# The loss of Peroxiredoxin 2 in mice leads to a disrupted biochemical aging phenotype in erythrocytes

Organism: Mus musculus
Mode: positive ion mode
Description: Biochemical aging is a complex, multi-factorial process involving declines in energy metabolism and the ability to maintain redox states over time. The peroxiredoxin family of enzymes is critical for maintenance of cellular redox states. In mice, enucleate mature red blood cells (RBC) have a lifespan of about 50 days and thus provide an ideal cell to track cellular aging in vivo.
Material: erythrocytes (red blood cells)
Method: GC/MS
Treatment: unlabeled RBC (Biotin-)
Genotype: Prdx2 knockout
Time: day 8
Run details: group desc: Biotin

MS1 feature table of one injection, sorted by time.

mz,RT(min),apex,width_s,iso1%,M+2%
120.1,5.20,1.0e5,2,-,-
96.2,5.20,6.9e4,2,-,-
280.9,5.21,7.7e4,2,-,-
200.1,5.21,6.6e4,1,-,-
192.1,5.22,3.1e5,2,-,-
242.2,5.22,1.7e5,1,-,-
241.1,5.22,6.9e4,2,-,-
100.1,5.22,1.5e5,1,-,-
193.1,5.22,9.8e4,2,-,-
146.0,5.24,1.0e5,2,-,-
117.1,5.25,1.9e5,1,-,-
191.2,5.25,1.5e5,3,-,-
96.2,5.25,7.3e4,5,-,-
66.1,5.25,1.0e5,1,-,-
100.0,5.25,7.4e4,2,-,-
96.5,5.26,7.9e4,1,-,-
71.5,5.27,1.0e5,2,-,-
149.0,5.27,8.0e4,2,-,-
151.0,5.27,6.2e4,2,-,-
179.0,5.27,8.1e4,1,-,-
75.9,5.28,9.9e4,2,-,-
209.1,5.29,8.9e4,3,-,-
205.9,5.30,6.7e4,3,-,-
281.1,5.30,2.9e5,1,32,-
193.1,5.30,7.4e4,2,-,-
206.5,5.31,1.7e5,3,-,-
279.9,5.31,7.2e4,2,-,-
189.2,5.31,6.2e4,2,-,-
146.4,5.31,2.7e5,2,-,-
188.1,5.31,2.0e5,2,-,-
132.8,5.31,1.1e5,3,-,-
282.3,5.31,1.0e5,2,-,-
114.3,5.31,9.1e4,1,-,-
187.3,5.31,7.0e4,1,-,-
63.1,5.31,6.6e4,2,-,-
105.1,5.32,3.1e5,1,-,-
78.1,5.32,2.4e5,2,-,-
76.3,5.32,2.0e5,1,-,-
51.1,5.32,1.3e5,1,-,-
216.1,5.32,1.3e5,1,16,-
